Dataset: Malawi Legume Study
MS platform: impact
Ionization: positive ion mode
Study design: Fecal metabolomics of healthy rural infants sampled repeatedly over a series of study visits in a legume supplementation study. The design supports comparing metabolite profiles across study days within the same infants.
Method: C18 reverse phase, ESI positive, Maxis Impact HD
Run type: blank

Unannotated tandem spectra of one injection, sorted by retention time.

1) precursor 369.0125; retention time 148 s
(140.0643, 490)
(147.0704, 745)
(149.0935, 527)
(167.9410, 818)
(223.9384, 636)
(247.9248, 836)
(247.9483, 509)
(285.0717, 599)
(288.9859, 563)
(338.0057, 599)
(339.0037, 854)
(348.0060, 618)
(348.4146, 545)
(349.0092, 999)
(349.9647, 509)
(353.9588, 527)
(359.9767, 745)
(360.0056, 890)

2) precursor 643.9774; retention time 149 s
(248.9777, 83)
(338.9174, 70)
(479.9875, 114)
(499.0464, 72)
(512.4553, 66)
(540.0003, 107)
(562.0071, 78)
(582.0190, 83)
(601.9249, 68)
(602.0219, 653)
(603.0317, 132)
(604.0312, 83)
(622.0448, 95)
(637.9726, 155)
(639.0026, 68)
(641.0059, 999)
(641.5137, 431)
(642.0057, 101)

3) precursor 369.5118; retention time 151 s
(121.1019, 350)
(144.9890, 376)
(212.9170, 493)
(231.0326, 402)
(247.9323, 649)
(249.0556, 324)
(271.0526, 454)
(285.1383, 376)
(297.9865, 610)
(311.9438, 726)
(323.9482, 324)
(329.0009, 376)
(338.9950, 571)
(347.4238, 363)
(349.0085, 999)
(357.9917, 700)
(360.0119, 324)
(361.0311, 467)

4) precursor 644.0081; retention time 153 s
(303.1920, 20)
(333.0011, 21)
(350.9118, 18)
(375.9460, 18)
(393.9829, 31)
(435.4743, 27)
(456.0019, 24)
(520.4460, 22)
(582.0048, 19)
(596.9835, 20)
(602.0230, 199)
(603.0303, 56)
(623.0185, 19)
(641.0121, 226)
(641.2109, 30)
(641.5081, 60)
(642.0030, 28)
(644.0114, 999)

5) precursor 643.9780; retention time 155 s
(182.9640, 80)
(183.9617, 95)
(204.9744, 127)
(274.9182, 83)
(290.9308, 74)
(306.8836, 100)
(388.9250, 77)
(407.9952, 77)
(465.4702, 83)
(540.0113, 254)
(540.9836, 74)
(544.7037, 100)
(556.7787, 77)
(602.0296, 724)
(641.0037, 999)
(641.2512, 98)
(641.5088, 174)
(641.9448, 95)

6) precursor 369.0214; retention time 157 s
(214.9285, 437)
(225.9033, 453)
(243.9411, 718)
(245.9486, 578)
(246.9246, 453)
(247.9474, 890)
(250.9379, 500)
(288.9221, 515)
(296.9377, 421)
(299.9902, 453)
(314.9497, 515)
(320.9462, 484)
(339.0100, 468)
(348.0019, 437)
(349.0139, 999)
(357.7506, 453)
(359.2375, 421)
(365.8845, 453)

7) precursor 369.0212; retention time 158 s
(120.9764, 999)
(167.9723, 500)
(210.9224, 515)
(220.9257, 741)
(271.9406, 984)
(317.2068, 560)
(319.0020, 530)
(328.7477, 726)
(330.9371, 469)
(336.9964, 545)
(338.6751, 469)
(342.7514, 484)
(348.7218, 575)
(349.0078, 726)
(352.7068, 469)
(358.0135, 726)
(360.0073, 772)
(369.0191, 605)

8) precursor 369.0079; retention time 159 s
(99.0052, 632)
(113.9870, 673)
(146.0969, 591)
(218.9930, 693)
(240.1378, 754)
(243.9420, 877)
(247.9308, 795)
(248.9829, 652)
(253.1197, 714)
(271.0480, 673)
(307.9949, 591)
(333.0216, 632)
(334.3662, 734)
(338.4097, 612)
(348.4207, 877)
(348.7147, 714)
(348.9838, 999)
(366.0262, 591)

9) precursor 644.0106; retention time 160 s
(246.9164, 21)
(265.9372, 24)
(324.9318, 18)
(352.0214, 23)
(376.9752, 27)
(412.4859, 20)
(499.8190, 18)
(517.9905, 27)
(539.9928, 18)
(556.1798, 22)
(602.0087, 53)
(637.9668, 40)
(641.0049, 308)
(641.0905, 16)
(641.5024, 51)
(642.0218, 29)
(642.4902, 16)
(644.0096, 999)

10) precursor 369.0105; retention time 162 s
(120.9806, 287)
(192.9864, 269)
(207.9594, 278)
(243.9400, 573)
(247.9342, 999)
(262.9270, 269)
(265.9423, 356)
(269.9368, 634)
(271.0204, 295)
(311.9474, 287)
(318.9281, 261)
(339.2272, 356)
(348.7560, 313)
(349.0058, 330)
(351.7631, 304)
(355.9511, 348)
(359.0540, 269)
(360.0156, 530)

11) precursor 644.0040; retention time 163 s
(224.0339, 26)
(246.9253, 28)
(254.9255, 36)
(383.9336, 28)
(387.4208, 28)
(391.4352, 27)
(499.9884, 34)
(520.0031, 31)
(549.0212, 27)
(582.0118, 68)
(602.0231, 234)
(603.0142, 59)
(604.0258, 27)
(623.9247, 31)
(641.0060, 307)
(641.4609, 28)
(641.5012, 68)
(644.0115, 999)

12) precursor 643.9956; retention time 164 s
(241.1522, 103)
(250.9631, 82)
(288.9336, 82)
(351.9664, 116)
(475.5254, 76)
(477.9980, 74)
(482.1524, 129)
(487.5299, 121)
(519.9927, 74)
(542.0106, 92)
(582.0235, 87)
(601.9464, 137)
(602.0222, 331)
(603.0107, 84)
(622.0367, 229)
(639.9959, 82)
(641.0041, 999)
(641.5012, 239)

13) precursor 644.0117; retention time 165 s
(207.9560, 43)
(308.9317, 50)
(352.9628, 58)
(402.8961, 42)
(449.4662, 53)
(495.5138, 45)
(498.0231, 42)
(518.4193, 55)
(522.0052, 48)
(582.9957, 46)
(597.9714, 45)
(602.0209, 369)
(637.9838, 74)
(640.2390, 59)
(641.0037, 454)
(641.1951, 43)
(641.2515, 103)
(644.0116, 999)

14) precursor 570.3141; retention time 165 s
(121.0806, 394)
(245.9369, 439)
(247.9341, 378)
(257.9561, 409)
(268.9133, 591)
(286.9038, 394)
(287.0699, 378)
(315.0544, 636)
(337.1046, 500)
(373.8075, 424)
(428.7713, 469)
(454.0597, 575)
(500.9449, 409)
(508.5178, 454)
(520.9595, 394)
(531.1574, 545)
(550.9338, 394)
(570.3198, 999)

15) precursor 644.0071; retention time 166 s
(210.9321, 29)
(213.0673, 25)
(242.9258, 30)
(287.9567, 27)
(328.7226, 32)
(451.0586, 31)
(517.9965, 43)
(522.0684, 33)
(540.3100, 30)
(541.9969, 31)
(582.0105, 41)
(602.0308, 201)
(603.0205, 44)
(620.0831, 27)
(641.0021, 285)
(641.5068, 102)
(641.9762, 41)
(644.0125, 999)

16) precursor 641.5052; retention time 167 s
(206.9765, 148)
(215.0018, 134)
(245.9342, 166)
(249.0481, 148)
(250.9866, 176)
(254.9253, 199)
(271.0822, 157)
(426.9611, 162)
(540.0121, 213)
(540.6135, 171)
(570.0231, 134)
(582.0231, 310)
(602.0175, 999)
(603.0198, 166)
(603.3317, 157)
(637.9686, 139)
(639.8322, 231)
(641.5036, 352)

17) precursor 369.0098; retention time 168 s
(98.9900, 323)
(185.9503, 490)
(187.0351, 313)
(226.9319, 343)
(238.0257, 362)
(244.9211, 372)
(247.9336, 539)
(272.9233, 353)
(321.0022, 313)
(329.9607, 568)
(330.9865, 353)
(347.9208, 353)
(348.0049, 999)
(348.7065, 529)
(349.0030, 401)
(350.0039, 372)
(354.7904, 343)
(358.0149, 881)

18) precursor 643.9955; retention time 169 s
(218.0808, 100)
(244.9251, 129)
(247.9319, 103)
(356.9696, 103)
(358.9594, 97)
(365.1279, 97)
(516.9714, 107)
(518.0041, 100)
(539.9747, 97)
(540.0197, 113)
(582.0294, 123)
(584.0236, 116)
(601.9545, 123)
(602.0253, 682)
(622.0351, 107)
(641.0087, 999)
(641.5106, 398)
(642.0094, 103)

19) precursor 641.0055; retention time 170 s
(141.1050, 108)
(220.9877, 120)
(238.9312, 124)
(266.0175, 112)
(416.9504, 116)
(424.9894, 159)
(432.9778, 147)
(455.9890, 124)
(473.2450, 135)
(562.7406, 155)
(582.0222, 159)
(598.4244, 124)
(599.9405, 120)
(602.0168, 627)
(603.0236, 116)
(622.0197, 174)
(628.1271, 108)
(641.0050, 999)

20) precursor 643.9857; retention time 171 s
(107.0369, 87)
(207.0165, 108)
(223.9089, 89)
(246.9223, 108)
(275.1182, 95)
(332.9359, 102)
(336.7957, 126)
(343.4062, 126)
(351.9626, 150)
(393.9643, 126)
(414.9383, 110)
(488.4036, 92)
(602.0239, 618)
(603.0336, 237)
(611.2365, 105)
(640.9998, 999)
(641.4985, 586)
(642.0067, 142)

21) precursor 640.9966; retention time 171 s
(170.9923, 120)
(204.9694, 138)
(231.9563, 120)
(252.9394, 109)
(288.9355, 178)
(302.8125, 113)
(316.0463, 120)
(368.9469, 113)
(418.8373, 138)
(518.0099, 163)
(521.1326, 105)
(538.0090, 131)
(540.0093, 113)
(549.8263, 123)
(582.0113, 134)
(602.0195, 999)
(603.0298, 211)
(637.9776, 105)

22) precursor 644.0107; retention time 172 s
(161.0025, 28)
(208.9660, 26)
(217.0809, 27)
(245.0766, 23)
(245.9297, 27)
(331.1527, 22)
(355.9571, 26)
(403.9464, 26)
(538.0375, 27)
(542.0132, 25)
(562.0214, 28)
(563.0157, 28)
(602.0201, 136)
(633.0304, 32)
(641.0028, 230)
(641.4315, 27)
(641.5122, 210)
(644.0071, 999)

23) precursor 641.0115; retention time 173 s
(105.0323, 98)
(204.9782, 120)
(311.9439, 95)
(323.2166, 92)
(360.0201, 90)
(393.9712, 157)
(455.9970, 131)
(477.9894, 95)
(495.7836, 115)
(518.0035, 126)
(562.0082, 95)
(562.1897, 104)
(582.0209, 92)
(582.1587, 137)
(602.0234, 828)
(622.0101, 148)
(637.9859, 95)
(641.0034, 999)

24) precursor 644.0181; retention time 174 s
(185.0712, 22)
(195.0797, 18)
(241.9205, 27)
(348.0117, 17)
(354.7772, 20)
(435.9814, 27)
(520.0047, 22)
(538.0004, 30)
(539.9911, 26)
(541.9999, 23)
(581.9982, 20)
(602.0211, 133)
(640.9382, 29)
(641.0018, 338)
(641.5061, 94)
(641.9731, 28)
(642.0042, 26)
(644.0125, 999)

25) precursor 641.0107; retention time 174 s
(185.0384, 65)
(289.9429, 63)
(317.7954, 79)
(343.8722, 67)
(357.7698, 58)
(375.9497, 60)
(384.9604, 60)
(393.9638, 69)
(435.9773, 58)
(469.5077, 65)
(518.0135, 100)
(582.0211, 77)
(602.0222, 548)
(602.1454, 85)
(604.7233, 58)
(605.5419, 71)
(617.1046, 65)
(641.0037, 999)

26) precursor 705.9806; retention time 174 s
(209.9801, 95)
(215.0170, 52)
(285.9641, 67)
(301.0643, 69)
(356.9512, 56)
(442.8650, 65)
(470.7908, 56)
(477.9070, 58)
(484.8480, 56)
(489.9672, 63)
(508.7641, 58)
(518.0000, 97)
(641.0150, 119)
(644.0070, 999)
(644.8926, 67)
(645.0193, 318)
(646.0186, 82)
(705.9861, 123)

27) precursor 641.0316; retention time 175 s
(181.9595, 147)
(249.0505, 152)
(330.8887, 168)
(331.9503, 212)
(348.9350, 168)
(351.9454, 152)
(353.9723, 190)
(393.9770, 364)
(414.9647, 223)
(457.9713, 157)
(477.9569, 152)
(562.0091, 293)
(563.0007, 141)
(567.1279, 179)
(572.8896, 141)
(583.0142, 174)
(602.0223, 999)
(603.0134, 168)

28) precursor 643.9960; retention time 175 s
(136.9197, 137)
(242.9211, 103)
(247.9177, 117)
(248.9747, 113)
(309.9372, 110)
(313.9570, 137)
(329.9576, 113)
(333.9530, 124)
(424.1748, 117)
(501.9925, 110)
(517.9332, 103)
(540.0093, 189)
(568.4814, 110)
(602.0214, 999)
(622.0346, 182)
(641.0042, 804)
(641.5087, 323)
(642.0035, 306)

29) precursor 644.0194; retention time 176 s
(237.9216, 65)
(257.0437, 82)
(271.9793, 72)
(284.9097, 67)
(290.0169, 77)
(332.9248, 89)
(411.9210, 67)
(434.4961, 98)
(454.4241, 65)
(470.3942, 67)
(476.1343, 84)
(476.5422, 70)
(549.1904, 67)
(601.1913, 79)
(602.0183, 634)
(641.0057, 999)
(641.5117, 209)
(641.9911, 144)

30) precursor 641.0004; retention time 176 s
(120.0844, 111)
(220.9721, 115)
(292.9369, 104)
(378.9777, 155)
(385.6531, 133)
(434.9795, 166)
(477.9845, 163)
(478.2918, 111)
(492.7991, 126)
(517.9981, 329)
(538.4238, 122)
(567.8828, 200)
(568.9658, 133)
(577.9618, 152)
(597.9622, 118)
(602.0329, 492)
(631.4822, 126)
(641.0059, 999)

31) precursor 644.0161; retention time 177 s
(119.0886, 15)
(204.9752, 18)
(246.9049, 16)
(332.0052, 15)
(562.0105, 18)
(582.0061, 18)
(585.1751, 14)
(600.4448, 16)
(602.0233, 71)
(621.9888, 18)
(622.0631, 15)
(637.9763, 24)
(638.9841, 16)
(640.9540, 34)
(641.0051, 225)
(641.2120, 31)
(641.5029, 53)
(644.0106, 999)

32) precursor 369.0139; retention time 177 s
(140.0661, 409)
(141.0888, 361)
(212.9156, 421)
(231.9179, 325)
(245.9382, 686)
(246.9216, 759)
(247.9302, 999)
(253.0553, 373)
(253.9455, 337)
(265.9392, 782)
(293.1071, 349)
(297.2171, 457)
(309.9911, 337)
(329.9948, 337)
(338.6968, 349)
(348.6721, 325)
(349.2278, 397)
(358.0171, 541)

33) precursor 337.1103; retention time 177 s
(105.0324, 51)
(152.9673, 29)
(163.0281, 37)
(197.0117, 105)
(202.0179, 40)
(208.9091, 46)
(235.0555, 37)
(247.0838, 42)
(253.0784, 35)
(269.0406, 47)
(274.8817, 42)
(276.9983, 29)
(277.1783, 35)
(289.0585, 27)
(289.2162, 37)
(304.2971, 30)
(331.2230, 30)
(337.1053, 999)

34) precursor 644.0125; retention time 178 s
(101.0601, 15)
(248.9378, 19)
(288.9302, 15)
(290.9304, 16)
(315.0092, 15)
(351.9707, 24)
(477.9912, 16)
(498.0018, 16)
(509.4897, 22)
(518.0187, 16)
(562.0100, 39)
(602.0262, 88)
(603.0334, 47)
(640.9537, 19)
(641.0035, 201)
(641.3370, 22)
(641.5078, 83)
(644.0092, 999)

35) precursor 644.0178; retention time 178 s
(221.9572, 18)
(247.9321, 30)
(264.9673, 21)
(269.9340, 17)
(327.9529, 17)
(435.1255, 18)
(455.8262, 21)
(511.8533, 18)
(518.0047, 18)
(538.0183, 18)
(572.2811, 19)
(582.0182, 20)
(602.0228, 81)
(640.9999, 213)
(641.4207, 18)
(641.4987, 80)
(642.4954, 28)
(644.0112, 999)

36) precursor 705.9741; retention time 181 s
(167.9443, 48)
(177.0065, 43)
(208.9031, 53)
(276.9464, 65)
(297.9853, 43)
(353.6952, 48)
(358.8039, 44)
(418.9885, 43)
(439.0306, 54)
(536.0466, 41)
(586.9617, 45)
(621.0059, 65)
(622.0391, 98)
(629.9998, 51)
(644.0075, 999)
(645.0028, 107)
(646.0201, 50)
(705.9684, 195)

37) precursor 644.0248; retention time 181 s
(164.1062, 143)
(227.9852, 119)
(259.0214, 131)
(264.9381, 174)
(304.8138, 131)
(319.9559, 131)
(356.9740, 147)
(393.9696, 115)
(397.0072, 123)
(436.9031, 123)
(502.0175, 127)
(534.1794, 131)
(562.0317, 135)
(582.0195, 166)
(602.0209, 396)
(603.0303, 214)
(641.0043, 999)
(641.5092, 511)

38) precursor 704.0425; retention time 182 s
(311.9444, 136)
(337.1220, 106)
(337.9669, 95)
(371.7175, 78)
(406.9370, 92)
(519.9928, 114)
(582.0228, 95)
(601.9970, 72)
(603.0264, 75)
(622.0379, 195)
(628.7973, 81)
(640.6229, 72)
(643.9494, 139)
(644.0099, 999)
(645.0187, 189)
(645.4844, 95)
(670.7692, 89)
(684.2346, 81)

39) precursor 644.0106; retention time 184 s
(105.0371, 31)
(292.9333, 35)
(331.9398, 32)
(342.4252, 36)
(411.9912, 38)
(481.4435, 32)
(540.0065, 59)
(582.0220, 60)
(582.1470, 33)
(602.0240, 165)
(622.0334, 51)
(629.3491, 33)
(641.0056, 327)
(641.5065, 88)
(641.9434, 32)
(642.0029, 60)
(642.1539, 44)
(644.0118, 999)

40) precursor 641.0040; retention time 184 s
(124.8685, 154)
(125.9893, 182)
(206.9793, 196)
(274.9229, 154)
(286.9255, 182)
(325.8857, 140)
(350.9565, 135)
(459.9797, 233)
(496.1957, 135)
(520.0125, 163)
(520.9923, 163)
(541.9953, 191)
(582.0093, 191)
(602.0179, 821)
(603.0250, 290)
(606.4884, 196)
(628.7355, 126)
(641.0019, 999)

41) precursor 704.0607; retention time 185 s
(80.9470, 111)
(155.0981, 104)
(271.0019, 97)
(282.9725, 93)
(300.8890, 131)
(367.9104, 121)
(393.0386, 93)
(400.0270, 104)
(407.0549, 104)
(459.9603, 93)
(481.6541, 104)
(512.2493, 124)
(596.9001, 207)
(601.0691, 97)
(602.0164, 221)
(622.0246, 138)
(644.0106, 999)
(645.0178, 121)

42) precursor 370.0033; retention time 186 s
(135.1216, 435)
(173.9719, 640)
(178.1162, 423)
(185.9500, 653)
(196.9195, 435)
(226.9606, 410)
(251.9267, 423)
(274.9738, 563)
(276.7128, 474)
(297.9916, 563)
(305.3305, 410)
(334.9579, 410)
(339.0010, 538)
(348.7704, 461)
(349.0011, 999)
(353.3965, 461)
(355.9548, 512)
(360.7288, 563)

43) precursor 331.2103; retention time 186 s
(129.0590, 80)
(149.0590, 516)
(163.0521, 77)
(170.0904, 110)
(177.0120, 110)
(195.0947, 90)
(217.0257, 90)
(268.9594, 80)
(291.1245, 77)
(308.9323, 73)
(312.0193, 83)
(312.8810, 73)
(313.1294, 107)
(313.2043, 77)
(324.0025, 93)
(329.1719, 186)
(329.1935, 353)
(331.2064, 999)

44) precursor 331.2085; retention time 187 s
(102.9742, 44)
(130.0909, 126)
(149.0585, 211)
(164.9276, 61)
(181.0902, 51)
(183.0251, 40)
(191.0187, 44)
(230.9433, 34)
(237.0684, 42)
(240.9521, 36)
(265.0814, 34)
(284.0049, 36)
(295.1862, 37)
(296.1954, 33)
(306.9065, 37)
(329.1657, 64)
(329.1971, 166)
(331.2097, 999)

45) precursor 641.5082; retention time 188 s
(165.0175, 115)
(183.9515, 98)
(310.8935, 98)
(349.0819, 109)
(357.0628, 95)
(456.0015, 130)
(463.9946, 92)
(468.9341, 95)
(478.0090, 98)
(480.0061, 118)
(501.2346, 86)
(516.3818, 92)
(518.9698, 109)
(582.0109, 216)
(602.0261, 999)
(603.0342, 257)
(617.9579, 130)
(641.5062, 290)

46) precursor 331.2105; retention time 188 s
(116.0979, 35)
(135.0335, 66)
(141.0002, 30)
(149.0606, 195)
(166.9466, 38)
(173.1402, 46)
(219.9025, 32)
(239.0369, 45)
(244.8866, 40)
(258.7453, 69)
(264.8853, 34)
(290.8935, 32)
(292.8953, 43)
(296.0239, 85)
(324.0107, 50)
(327.6932, 43)
(329.1904, 136)
(331.2098, 999)

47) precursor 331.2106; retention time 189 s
(102.0531, 20)
(117.9980, 19)
(149.0614, 46)
(150.0616, 35)
(151.9812, 18)
(179.0703, 20)
(184.9109, 31)
(202.9942, 23)
(231.0975, 21)
(240.0991, 21)
(247.0823, 23)
(264.0682, 20)
(308.9152, 44)
(326.9058, 27)
(328.8500, 22)
(329.1880, 122)
(329.2242, 18)
(331.2092, 999)

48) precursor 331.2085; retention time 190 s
(97.0983, 27)
(126.0533, 25)
(149.0584, 127)
(153.0911, 30)
(155.0046, 27)
(201.1673, 47)
(213.0872, 37)
(237.9665, 36)
(275.2508, 40)
(291.2308, 35)
(306.0921, 34)
(306.7167, 36)
(311.0620, 45)
(312.7587, 36)
(313.9317, 30)
(320.0068, 30)
(329.2010, 98)
(331.2098, 999)

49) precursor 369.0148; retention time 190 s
(194.9341, 319)
(243.2144, 352)
(247.9297, 999)
(289.0459, 385)
(296.9352, 450)
(298.9982, 450)
(300.9491, 336)
(320.1468, 319)
(328.0098, 319)
(328.9930, 450)
(339.0057, 393)
(339.9959, 328)
(348.7377, 401)
(348.8158, 557)
(349.0008, 385)
(358.0081, 311)
(360.0015, 385)
(363.7328, 393)

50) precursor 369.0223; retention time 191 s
(144.9740, 507)
(201.0702, 611)
(229.9239, 999)
(243.9395, 581)
(247.9320, 790)
(287.9960, 552)
(291.9619, 522)
(319.0066, 507)
(337.9999, 790)
(338.7423, 805)
(339.2165, 567)
(339.8863, 656)
(342.3748, 656)
(348.7255, 820)
(348.9960, 671)
(354.1903, 581)
(358.0111, 701)
(367.3391, 507)

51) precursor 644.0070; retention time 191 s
(211.8058, 49)
(291.9390, 40)
(292.6985, 33)
(292.9210, 33)
(310.9336, 36)
(417.9124, 38)
(455.9952, 34)
(457.9955, 39)
(525.2788, 31)
(582.0042, 48)
(602.0144, 137)
(603.0214, 34)
(636.0270, 35)
(641.0081, 150)
(641.5129, 76)
(642.0016, 39)
(642.1930, 36)
(644.0145, 999)

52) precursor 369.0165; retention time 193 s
(131.9592, 367)
(134.0307, 417)
(156.9975, 771)
(191.9617, 329)
(219.0798, 367)
(235.1000, 367)
(242.9373, 531)
(247.9244, 329)
(247.9539, 379)
(256.9145, 354)
(276.9868, 531)
(316.8882, 367)
(337.9997, 708)
(339.0135, 493)
(341.2365, 493)
(349.0086, 999)
(360.0074, 557)
(367.0143, 405)

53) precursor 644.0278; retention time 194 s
(185.9540, 162)
(197.9370, 167)
(228.9559, 146)
(326.0150, 157)
(355.1534, 183)
(355.9522, 183)
(374.0221, 178)
(382.1230, 209)
(391.9732, 188)
(393.9794, 157)
(508.0204, 167)
(517.9996, 194)
(549.7798, 167)
(562.0283, 209)
(602.0223, 701)
(641.0023, 999)
(641.2457, 235)
(641.5023, 445)

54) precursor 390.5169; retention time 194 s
(111.0425, 259)
(225.1147, 241)
(239.2477, 285)
(248.9778, 277)
(310.9334, 250)
(339.0056, 401)
(346.3598, 277)
(347.4273, 303)
(348.7638, 357)
(351.0063, 285)
(360.0055, 999)
(360.7654, 241)
(361.2098, 259)
(365.2005, 277)
(368.9961, 714)
(369.0179, 731)
(369.9597, 250)
(373.9910, 348)

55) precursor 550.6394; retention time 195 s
(84.9584, 860)
(210.1143, 860)
(226.0770, 610)
(296.9880, 638)
(298.3532, 666)
(323.8661, 805)
(325.8826, 583)
(331.8796, 971)
(368.8492, 944)
(372.9758, 916)
(402.8744, 610)
(421.1316, 777)
(450.2859, 721)
(462.9037, 999)
(469.4912, 721)
(480.0453, 832)
(541.5197, 583)
(547.6193, 832)

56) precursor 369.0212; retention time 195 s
(149.0255, 253)
(192.0873, 261)
(204.8992, 246)
(217.0898, 282)
(229.9837, 290)
(238.9302, 246)
(243.9365, 391)
(245.9372, 500)
(247.9327, 999)
(290.9898, 376)
(298.7229, 290)
(318.6591, 239)
(327.9932, 319)
(338.6826, 261)
(349.0029, 630)
(357.2060, 253)
(360.0114, 413)
(367.1781, 413)

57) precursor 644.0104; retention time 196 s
(83.0475, 20)
(204.9733, 18)
(247.9411, 32)
(265.9407, 18)
(327.9774, 19)
(387.8682, 22)
(471.9989, 20)
(518.0135, 18)
(518.2961, 40)
(542.0151, 22)
(561.6078, 22)
(602.0245, 106)
(603.0369, 30)
(641.0073, 212)
(641.2731, 24)
(641.5026, 63)
(642.0061, 18)
(644.0123, 999)

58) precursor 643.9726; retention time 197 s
(251.3031, 106)
(294.9853, 77)
(297.8903, 79)
(302.0947, 79)
(455.9941, 79)
(486.4732, 79)
(533.0205, 77)
(537.9634, 89)
(556.1249, 82)
(578.4354, 79)
(592.0008, 79)
(598.9585, 79)
(602.0286, 447)
(603.0342, 136)
(622.0300, 84)
(641.0025, 999)
(641.5040, 504)
(642.0158, 146)

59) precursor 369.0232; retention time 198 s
(110.0880, 469)
(164.9217, 407)
(186.9640, 666)
(203.0535, 444)
(207.9877, 579)
(247.9352, 999)
(271.9329, 555)
(272.9651, 481)
(288.9314, 432)
(313.0533, 419)
(334.9934, 777)
(338.6956, 432)
(340.0755, 419)
(348.0103, 789)
(349.0078, 740)
(349.1973, 395)
(351.9522, 456)
(353.9662, 654)

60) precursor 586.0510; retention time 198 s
(247.0173, 85)
(265.0818, 85)
(274.9311, 118)
(310.9312, 97)
(311.9425, 85)
(331.9542, 85)
(350.9513, 133)
(374.9048, 81)
(454.3497, 87)
(456.9434, 97)
(475.9900, 121)
(476.6615, 94)
(477.0626, 136)
(548.4597, 91)
(550.5343, 100)
(557.9785, 91)
(558.0183, 422)
(586.0480, 999)
